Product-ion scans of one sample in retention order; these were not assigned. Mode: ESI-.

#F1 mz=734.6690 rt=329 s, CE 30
[474.747, 9; 512.693, 100; 530.676, 9; 530.708, 37; 530.730, 5; 548.679, 6; 574.689, 10; 610.643, 46; 610.687, 35; 628.682, 13; 628.706, 7]

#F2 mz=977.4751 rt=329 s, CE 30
[156.987, 2; 977.474, 100]

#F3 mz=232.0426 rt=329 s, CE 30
[57.975, 72; 110.999, 100]

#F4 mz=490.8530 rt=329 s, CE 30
[59.014, 39; 156.988, 100; 238.862, 25; 294.895, 9; 294.908, 7; 336.797, 12; 336.829, 24; 366.827, 13]

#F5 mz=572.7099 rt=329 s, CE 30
[278.926, 18; 374.755, 31; 374.778, 63; 374.794, 21; 376.774, 100; 430.741, 11; 430.781, 23]

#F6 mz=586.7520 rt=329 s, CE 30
[59.012, 28; 292.843, 25; 334.846, 100]

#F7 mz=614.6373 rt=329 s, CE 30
[320.827, 26; 418.806, 4; 418.825, 4; 418.837, 13; 514.688, 100; 516.680, 37; 596.305, 5]

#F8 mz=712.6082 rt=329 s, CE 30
[512.672, 57; 514.668, 21; 514.684, 25; 650.580, 100; 650.605, 48; 650.625, 16]

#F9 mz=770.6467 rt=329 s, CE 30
[476.846, 43; 512.675, 100; 574.695, 24]

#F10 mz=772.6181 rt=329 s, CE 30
[568.647, 30; 576.823, 89; 612.592, 31; 648.636, 100; 648.671, 11; 666.600, 21; 666.627, 32]

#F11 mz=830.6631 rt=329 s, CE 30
[528.721, 33; 570.734, 52; 626.667, 55; 626.690, 100; 644.643, 65]

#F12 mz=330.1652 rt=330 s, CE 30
[141.101, 83; 183.121, 100; 295.139, 90]

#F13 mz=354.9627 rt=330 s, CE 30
[59.014, 100; 60.995, 8; 114.980, 11; 156.989, 16; 158.960, 14; 159.011, 12]

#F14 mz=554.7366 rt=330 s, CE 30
[59.015, 16; 156.992, 100; 158.990, 11; 252.903, 21; 294.905, 82; 296.886, 10; 296.903, 26; 350.859, 56; 350.875, 56; 350.889, 28; 392.877, 18; 498.707, 7]

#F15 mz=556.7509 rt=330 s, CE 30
[59.016, 3; 156.987, 22; 158.982, 8; 236.859, 31; 252.884, 6; 320.839, 14; 334.832, 100; 334.850, 22; 350.869, 15; 352.863, 11; 394.881, 8; 431.434, 8; 432.815, 39; 458.736, 26]

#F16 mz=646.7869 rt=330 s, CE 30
[89.022, 3; 205.067, 4; 416.788, 4; 587.144, 3; 587.180, 100]

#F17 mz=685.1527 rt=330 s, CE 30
[587.181, 100; 587.237, 6]

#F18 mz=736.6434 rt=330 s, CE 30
[512.683, 49; 514.686, 48; 514.713, 11; 532.700, 11; 568.653, 100; 598.637, 9; 612.629, 6; 612.663, 37]

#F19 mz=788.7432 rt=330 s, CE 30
[530.782, 100; 650.593, 63; 650.624, 16]

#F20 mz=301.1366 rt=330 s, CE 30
[59.014, 100; 98.945, 7; 98.950, 35; 133.080, 8; 159.029, 9; 200.895, 10; 201.033, 20; 203.020, 30; 238.861, 87]

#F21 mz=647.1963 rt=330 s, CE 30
[587.177, 100]

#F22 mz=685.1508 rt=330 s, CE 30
[587.180, 100; 587.225, 4; 625.119, 5]

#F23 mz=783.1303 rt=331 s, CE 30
[149.052, 5; 587.131, 4; 587.158, 58; 587.182, 100; 596.663, 26; 625.137, 8; 685.238, 4]

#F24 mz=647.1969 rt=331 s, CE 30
[587.178, 100]

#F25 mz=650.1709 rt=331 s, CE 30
[61.988, 51; 590.183, 100]

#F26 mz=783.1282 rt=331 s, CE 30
[587.176, 100; 625.136, 12; 685.154, 14]

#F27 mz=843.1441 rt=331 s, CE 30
[587.159, 100; 587.193, 81; 587.222, 17; 625.137, 11; 685.137, 81; 685.166, 75; 807.391, 26; 825.406, 26]

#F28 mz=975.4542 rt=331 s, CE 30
[739.232, 10; 975.460, 100]

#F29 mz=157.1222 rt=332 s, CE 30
[59.015, 100]

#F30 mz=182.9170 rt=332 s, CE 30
[153.011, 100]

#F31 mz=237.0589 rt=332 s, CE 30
[59.015, 11; 59.986, 22; 71.016, 7; 87.007, 5; 89.024, 5; 98.948, 100; 158.953, 3; 158.962, 14]

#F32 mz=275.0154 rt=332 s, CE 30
[132.985, 100]

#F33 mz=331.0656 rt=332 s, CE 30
[183.019, 100]

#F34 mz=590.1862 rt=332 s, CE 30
[590.184, 50; 590.235, 100]

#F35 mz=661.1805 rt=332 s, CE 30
[72.993, 31; 430.728, 100; 587.184, 88]

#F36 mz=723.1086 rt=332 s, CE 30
[135.028, 31; 625.125, 100; 625.143, 43]

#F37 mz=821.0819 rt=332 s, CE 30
[625.131, 100]

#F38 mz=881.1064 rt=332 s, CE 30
[293.174, 12; 587.176, 100; 723.085, 74]

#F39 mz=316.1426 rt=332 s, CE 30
[170.090, 100]

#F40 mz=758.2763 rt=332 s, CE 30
[143.078, 28; 170.091, 95; 596.701, 29; 598.667, 100]

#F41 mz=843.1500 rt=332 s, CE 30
[587.181, 100; 587.200, 22; 625.160, 10; 685.130, 17; 685.166, 21]

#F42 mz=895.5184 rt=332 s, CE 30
[851.490, 24; 895.526, 100]

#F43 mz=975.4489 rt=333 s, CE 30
[156.986, 4; 975.457, 100]

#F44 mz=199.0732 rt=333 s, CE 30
[56.985, 12; 59.014, 22; 60.992, 13; 60.997, 11; 100.973, 100; 116.928, 13]

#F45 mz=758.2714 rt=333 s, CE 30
[143.080, 68; 143.095, 10; 170.087, 100]

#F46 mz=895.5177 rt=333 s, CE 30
[851.467, 8; 851.501, 5; 895.517, 100]

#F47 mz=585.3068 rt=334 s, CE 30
[585.240, 6; 585.271, 50; 585.317, 50; 585.363, 100; 585.387, 56]

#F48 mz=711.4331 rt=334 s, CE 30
[59.012, 1; 693.406, 10; 711.443, 100]

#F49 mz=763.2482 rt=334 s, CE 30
[131.044, 5; 175.069, 100]

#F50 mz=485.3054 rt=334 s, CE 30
[145.095, 2; 145.103, 5; 228.171, 8; 441.314, 9; 485.302, 100]

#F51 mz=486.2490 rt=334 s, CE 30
[61.990, 31; 145.096, 28; 228.164, 12; 240.128, 36; 447.781, 17; 451.231, 100; 468.194, 34; 486.245, 52]

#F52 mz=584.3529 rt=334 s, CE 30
[540.252, 100]

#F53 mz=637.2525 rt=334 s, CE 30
[593.223, 15; 593.249, 9; 637.250, 100]

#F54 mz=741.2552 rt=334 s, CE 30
[587.176, 100; 637.254, 23]

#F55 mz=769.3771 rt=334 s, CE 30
[153.057, 10; 769.373, 100]

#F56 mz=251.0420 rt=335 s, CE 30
[59.014, 49; 61.989, 100; 61.992, 33; 109.077, 88]

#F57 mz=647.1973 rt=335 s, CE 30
[587.179, 100]

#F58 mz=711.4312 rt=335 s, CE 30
[517.253, 4; 711.438, 100]

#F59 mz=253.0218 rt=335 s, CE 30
[59.015, 37; 109.077, 100]

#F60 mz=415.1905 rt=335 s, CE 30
[61.988, 80; 116.954, 33; 153.063, 100; 209.033, 44]

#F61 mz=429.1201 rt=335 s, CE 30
[61.989, 4; 135.029, 100]

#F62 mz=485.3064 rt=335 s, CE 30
[145.095, 3; 166.087, 1; 216.139, 3; 228.161, 19; 229.166, 2; 441.198, 7; 468.286, 7; 485.307, 100]

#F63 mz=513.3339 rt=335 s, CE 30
[153.067, 15; 513.332, 100]

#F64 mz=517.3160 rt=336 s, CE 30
[473.275, 43; 515.319, 44; 517.313, 100]

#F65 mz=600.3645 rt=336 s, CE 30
[570.343, 4; 570.373, 3; 600.362, 100]

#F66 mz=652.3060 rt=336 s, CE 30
[528.839, 7; 608.302, 30; 652.307, 100]

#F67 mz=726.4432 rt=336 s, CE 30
[726.305, 23; 726.373, 23; 726.412, 35; 726.446, 100; 726.475, 15]

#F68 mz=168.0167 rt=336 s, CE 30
[41.017, 100]

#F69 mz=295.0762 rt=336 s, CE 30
[59.015, 7; 109.076, 100]

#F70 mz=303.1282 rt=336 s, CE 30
[128.035, 100]

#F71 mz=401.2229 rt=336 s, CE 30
[88.042, 100; 130.061, 94; 183.123, 58]

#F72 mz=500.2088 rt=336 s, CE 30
[239.113, 26; 257.116, 9; 375.999, 22; 385.182, 100; 500.204, 89]

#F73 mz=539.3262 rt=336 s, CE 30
[114.058, 46; 382.222, 25; 382.242, 100; 522.311, 58]

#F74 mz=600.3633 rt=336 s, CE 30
[556.318, 23; 570.353, 41; 600.370, 100]

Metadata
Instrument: ABI Sciex 6600 TripleTOF
Run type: pooled QC
Method: HILIC, negative mode
Sample: sample source: holobiont; chromatography: HILIC; ACQUITY UPLC BEH Amide (100 x 2.1mm,1.7um); material: Holobiont
Study: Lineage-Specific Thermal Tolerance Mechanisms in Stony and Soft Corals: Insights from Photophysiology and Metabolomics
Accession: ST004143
